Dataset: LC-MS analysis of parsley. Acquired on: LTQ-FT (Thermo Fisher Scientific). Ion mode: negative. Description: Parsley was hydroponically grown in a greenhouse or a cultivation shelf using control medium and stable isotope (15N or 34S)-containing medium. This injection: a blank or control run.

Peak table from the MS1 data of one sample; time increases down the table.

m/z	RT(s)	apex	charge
830.4157	5048	1.1e3	-
470.2609	5048	1.0e3	-
502.4990	5048	9.7e2	-
520.0864	5048	7.3e2	-
325.1841	5050	1.2e3	-
510.4947	5053	8.7e2	-
552.7325	5056	2.4e3	-
502.4847	5056	1.4e3	-
443.2419	5056	1.3e3	-
454.2736	5056	1.2e3	-
368.4904	5056	1.2e3	-
325.1374	5056	8.4e2	-
794.4773	5056	7.9e2	-
564.1307	5059	8.2e2	-
457.2029	5059	7.3e2	-
491.1331	5061	1.5e3	-
1107.0511	5061	1.1e3	-
450.7899	5061	1.1e3	-
516.7287	5061	9.7e2	-
450.2253	5061	8.5e2	-
481.0292	5061	8.3e2	-
844.4569	5061	7.3e2	-
405.2677	5064	2.1e3	-
789.5977	5064	1.7e3	-
345.4496	5064	9.4e2	-
299.8197	5064	9.0e2	-
481.2446	5064	7.7e2	-
358.2497	5067	1.1e3	-
404.2555	5067	9.7e2	-
855.4907	5067	9.1e2	-
243.1602	5070	1.6e3	-
413.2307	5070	1.5e3	-
501.0162	5070	8.9e2	-
517.2259	5070	8.5e2	-
521.0941	5070	8.2e2	-
454.2740	5072	1.0e3	-
325.1457	5075	1.4e3	-
449.3818	5075	9.3e2	-
481.3513	5075	8.6e2	-
602.1700	5075	7.3e2	-
422.2658	5081	2.4e3	-
251.0713	5081	1.7e3	-
502.4960	5081	1.4e3	-
461.2341	5081	1.2e3	-
297.8225	5086	1.2e3	-
565.6138	5086	1.0e3	-
425.1869	5086	9.9e2	-
313.2384	5086	9.2e2	-
460.6212	5086	8.4e2	-
580.9638	5089	2.1e3	-
389.2363	5089	1.3e3	-
799.5332	5089	1.0e3	1
694.9561	5089	8.0e2	-
520.8443	5089	8.0e2	-
522.9636	5089	7.2e2	-
380.9765	5092	2.0e3	-
375.2932	5092	1.0e3	-
519.9658	5092	1.0e3	-
563.5455	5092	7.8e2	-
371.2257	5094	1.4e3	-
452.2322	5094	9.2e2	-
451.2913	5094	8.8e2	-
563.2507	5094	8.0e2	-
552.7336	5097	2.5e3	-
921.2196	5097	1.2e3	-
439.2730	5097	1.2e3	-
325.1387	5097	8.5e2	-
483.1843	5097	8.0e2	-
921.1934	5100	1.7e3	-
502.4835	5100	1.6e3	-
368.4903	5100	1.2e3	-
393.2231	5100	1.2e3	-
345.4598	5100	1.1e3	-
425.1795	5100	1.1e3	-
390.2754	5100	7.8e2	-
419.2471	5100	7.4e2	-
438.2527	5103	1.8e3	1
958.4071	5105	8.3e2	-
564.1351	5105	7.7e2	-
277.1445	5108	2.5e3	-
690.8860	5108	2.2e3	-
552.7142	5108	2.1e3	-
1105.4178	5108	2.0e3	-
855.4915	5108	1.6e3	-
844.4581	5108	1.4e3	-
345.4493	5108	1.2e3	-
1118.8814	5108	1.1e3	-
1365.9780	5108	1.1e3	-
263.2017	5108	8.5e2	-
536.0986	5111	1.5e3	-
454.2738	5111	1.2e3	-
422.7990	5111	9.6e2	-
394.8181	5111	8.9e2	-
498.2388	5111	8.5e2	-
502.4930	5114	1.4e3	-
358.2499	5114	1.0e3	-
425.2128	5114	1.0e3	-
425.1889	5114	8.4e2	-
341.2517	5114	7.3e2	-
552.7240	5116	2.5e3	-
339.2359	5116	1.6e3	-
368.4846	5116	1.3e3	-
395.2388	5116	1.0e3	-
747.8703	5116	9.2e2	-
570.1983	5119	2.4e3	-
494.1243	5119	1.5e3	-
1089.8006	5119	1.0e3	-
830.4155	5119	1.0e3	-
745.5426	5119	9.6e2	-
749.4291	5119	7.5e2	-
789.6423	5122	2.0e3	-
494.1233	5122	1.7e3	-
368.5019	5122	1.6e3	-
620.1807	5122	1.3e3	-
517.2221	5122	1.1e3	-
794.4770	5122	8.8e2	-
524.1165	5122	8.5e2	-
449.0073	5122	8.2e2	-
614.1469	5125	2.2e3	-
552.7344	5125	2.0e3	-
518.0924	5125	1.3e3	-
392.2915	5125	8.8e2	-
516.6028	5125	8.0e2	-
405.2677	5127	2.2e3	-
1381.8307	5130	2.2e3	-
502.5022	5130	1.9e3	-
532.1301	5130	1.2e3	-
325.1522	5130	1.0e3	-
960.9672	5130	9.2e2	-
481.2431	5130	7.3e2	-
329.2334	5130	7.3e2	-
1105.4788	5133	1.9e3	-
345.4696	5133	1.5e3	-
538.0956	5133	1.4e3	-
325.1479	5133	1.1e3	-
315.2539	5133	7.6e2	-
232.9246	5133	7.1e2	-
389.2726	5135	2.3e3	-
789.6275	5135	2.1e3	-
425.1891	5135	1.0e3	-
1105.4658	5138	2.0e3	-
375.2569	5141	1.6e3	-
341.2515	5141	7.4e2	-
744.9526	5144	1.1e3	-
460.6219	5144	7.4e2	-
921.2303	5146	1.4e3	-
520.8461	5146	8.6e2	-
789.6448	5149	1.8e3	-
519.3397	5149	9.6e2	-
644.9595	5149	7.8e2	-
444.9727	5152	1.5e3	-
565.6128	5152	8.0e2	-
481.5658	5152	7.8e2	-
552.7239	5155	2.3e3	-
359.2621	5155	1.7e3	-
393.2229	5155	1.1e3	-
1033.8417	5155	8.2e2	-
482.3198	5155	7.9e2	-
280.9831	5155	7.8e2	-
325.1483	5157	1.3e3	-
375.2573	5157	1.2e3	-
394.8240	5157	1.0e3	-
368.4942	5160	9.7e2	-
515.1496	5160	8.8e2	-
297.8225	5160	7.4e2	-
789.6331	5163	2.1e3	-
293.1790	5163	1.3e3	-
963.5448	5163	9.4e2	-
521.0977	5163	9.2e2	-
478.9744	5163	7.6e2	-
552.7533	5166	2.4e3	-
498.2387	5168	7.9e2	-
243.1961	5171	1.0e3	-
482.2120	5171	9.0e2	-
326.1872	5171	7.3e2	-
454.2694	5171	7.3e2	-
690.9076	5174	1.7e3	-
331.2488	5174	1.5e3	-
445.2391	5177	1.0e3	-
520.0909	5177	7.7e2	-
482.8595	5177	7.3e2	-
552.7304	5179	1.7e3	-
502.4825	5179	1.1e3	-
425.1798	5179	7.4e2	-
789.6234	5182	2.0e3	-
339.2360	5182	1.6e3	-
325.1444	5182	1.1e3	-
394.8191	5182	1.0e3	-
297.8228	5182	8.9e2	-
455.2684	5182	7.9e2	-
343.2673	5182	7.3e2	-
299.2589	5185	1.0e3	-
516.7283	5185	9.1e2	-
341.2517	5185	9.0e2	-
452.2317	5185	7.1e2	-
552.7456	5187	2.3e3	-
467.2319	5187	1.1e3	-
449.3123	5187	1.1e3	-
517.2240	5187	1.1e3	-
552.7202	5190	2.1e3	-
393.2232	5190	1.0e3	-
470.2429	5193	1.1e3	-
960.9704	5193	8.3e2	-
520.8437	5193	8.1e2	-
502.5041	5196	1.7e3	-
921.2439	5196	1.3e3	-
339.2358	5196	1.1e3	-
394.8255	5196	9.7e2	-
263.2168	5196	8.9e2	-
552.7535	5199	2.5e3	-
614.1770	5199	2.4e3	-
1381.8428	5199	2.0e3	-
380.9765	5199	1.7e3	-
538.0959	5199	1.3e3	-
752.5320	5199	1.3e3	-
325.1531	5199	1.1e3	-
425.1997	5199	1.0e3	-
921.2588	5199	9.9e2	-
564.7248	5199	9.4e2	-
518.2173	5199	8.3e2	-
313.2383	5201	1.3e3	-
368.5052	5201	1.2e3	-
326.1875	5201	1.1e3	-
559.4542	5201	9.4e2	-
677.5494	5204	9.9e2	-
445.2204	5204	8.9e2	-
329.2330	5204	8.8e2	-
358.2497	5204	8.6e2	-
299.8196	5204	7.9e2	-
516.2212	5204	7.3e2	-
454.2740	5207	1.3e3	-
325.1462	5207	1.1e3	-
371.2257	5207	9.7e2	-
470.2608	5210	1.2e3	-
451.2917	5210	1.2e3	-
345.4726	5210	1.1e3	-
690.9525	5210	8.8e2	-
341.2515	5210	7.1e2	-
407.2652	5212	2.3e3	1
789.6316	5212	1.9e3	-
552.1380	5218	2.0e3	-
1381.8235	5218	1.9e3	-
494.1236	5218	1.8e3	-
805.5083	5218	1.3e3	-
368.5009	5218	1.2e3	-
521.4720	5218	8.2e2	-
1105.4800	5221	2.2e3	-
1088.7978	5221	1.2e3	1
519.3387	5221	1.1e3	-
404.2554	5221	1.0e3	-
425.1947	5221	9.4e2	-
844.4582	5221	7.6e2	-
452.2316	5221	7.2e2	-
325.1488	5223	8.7e2	-
299.2587	5223	8.5e2	-
520.0900	5226	9.5e2	-
564.1326	5226	9.4e2	-
455.2679	5226	8.7e2	-
353.2150	5229	1.2e3	-
243.1962	5229	1.1e3	-
371.2259	5234	9.0e2	-
450.2258	5234	7.9e2	-
439.2832	5234	7.6e2	-
552.7247	5237	2.4e3	-
331.2487	5237	1.4e3	-
502.4764	5237	1.3e3	-
381.2595	5237	1.1e3	-
394.8065	5237	1.0e3	-
368.4872	5237	1.0e3	-
325.1348	5237	9.4e2	-
482.3195	5237	8.8e2	-
745.5465	5237	7.4e2	-
831.5035	5237	7.1e2	-
789.6094	5240	2.1e3	-
271.2276	5240	9.2e2	-
325.1398	5240	9.2e2	-
263.2065	5240	7.2e2	-
345.4502	5243	1.5e3	-
359.2622	5245	1.8e3	-
518.0925	5245	1.4e3	-
559.4525	5245	1.2e3	-
516.2340	5245	1.1e3	-
425.1813	5245	1.0e3	-
311.2224	5245	8.3e2	-
483.1838	5245	8.1e2	-
552.7363	5248	2.4e3	-
854.4883	5248	2.3e3	-
552.1380	5248	2.1e3	-
1105.4521	5248	2.1e3	-
789.6139	5248	1.9e3	-
454.2741	5248	1.6e3	-
502.4872	5248	1.4e3	-
243.1964	5248	1.1e3	-
620.1803	5248	1.1e3	-
1106.7075	5248	1.1e3	-
390.2760	5248	8.5e2	-
644.9588	5248	7.5e2	-
516.2216	5248	7.1e2	-
494.1237	5251	1.3e3	-
602.1701	5251	1.3e3	-
325.1429	5251	1.0e3	-
290.9165	5251	7.3e2	-
516.7271	5253	9.5e2	-
789.6411	5256	1.6e3	-
502.4997	5256	1.1e3	-
405.2674	5259	1.3e3	-
271.2277	5259	9.1e2	-
921.2148	5264	1.5e3	-
389.2365	5264	1.0e3	-
347.2436	5264	7.9e2	-
315.2540	5267	8.6e2	-
358.2500	5267	8.6e2	-
670.7134	5267	8.0e2	-
454.2742	5270	1.7e3	-
339.2360	5270	1.5e3	-
397.1078	5272	1.1e3	-
425.1769	5272	9.8e2	-
708.4685	5275	1.2e3	-
251.0713	5275	1.2e3	-
481.9965	5275	8.9e2	-
368.4829	5275	8.6e2	-
521.4760	5275	8.2e2	-
515.8610	5275	7.6e2	-
787.4479	5278	2.1e3	-
1078.7686	5278	1.0e3	-
614.1216	5278	8.1e2	-
958.4064	5278	7.9e2	-
482.2118	5278	7.6e2	-
1089.8005	5278	7.1e2	-
502.4768	5281	1.4e3	-
381.2597	5281	1.0e3	-
481.5659	5281	9.5e2	-
830.4166	5281	7.9e2	-
375.2933	5283	1.3e3	-
271.2276	5283	1.0e3	-
532.1299	5283	1.0e3	-
485.2827	5283	8.8e2	-
444.9723	5286	1.2e3	-
425.1842	5286	1.1e3	-
297.8227	5286	9.2e2	-
243.1966	5289	2.4e3	-
345.4640	5289	1.5e3	-
394.8160	5289	1.1e3	-
563.5444	5289	8.5e2	-
408.2685	5289	7.4e2	-
313.2383	5292	1.5e3	-
330.9796	5292	1.1e3	-
552.7489	5292	9.7e2	-
359.2622	5294	1.7e3	-
677.5489	5294	1.5e3	-
368.4862	5294	1.2e3	-
299.2590	5294	1.2e3	-
345.4561	5294	1.0e3	-
519.3396	5294	9.8e2	-
573.3239	5294	9.3e2	-
518.2172	5297	8.1e2	-
449.3123	5303	1.4e3	-
445.2208	5303	1.1e3	-
232.9246	5303	9.5e2	-
431.2412	5303	9.4e2	-
297.2432	5303	7.8e2	-
475.2133	5303	7.8e2	-
232.9242	5303	7.3e2	-
502.4955	5305	1.4e3	-
438.2526	5305	1.2e3	-
516.2341	5311	1.0e3	-
482.2116	5311	9.8e2	-
460.6157	5311	7.5e2	-
518.0930	5314	1.2e3	-
368.4879	5314	1.1e3	-
565.6128	5314	9.8e2	-
482.3194	5314	8.9e2	-
394.8068	5314	8.8e2	-
614.1232	5316	2.5e3	-
552.7122	5316	2.2e3	-
255.1964	5316	9.7e2	-
520.8429	5316	9.7e2	-
481.5661	5316	8.6e2	-
481.2442	5319	9.5e2	-
405.2678	5322	1.7e3	-
345.4645	5322	1.0e3	-
521.2203	5322	9.8e2	-
310.9015	5322	9.2e2	-
429.2443	5324	2.5e3	-
502.4861	5324	1.7e3	-
368.4929	5324	1.3e3	-
325.1423	5324	1.2e3	-
251.0713	5324	1.1e3	-
894.9443	5324	8.8e2	-
915.4376	5324	8.7e2	-
454.2741	5327	1.6e3	-
339.2360	5327	1.5e3	-
1106.5131	5327	1.2e3	-
263.2062	5327	8.2e2	-
485.2823	5330	1.2e3	-
695.9592	5330	1.1e3	-
329.2333	5330	9.2e2	-
457.2028	5330	8.1e2	-
442.9732	5333	1.6e3	-
257.2118	5333	7.6e2	-
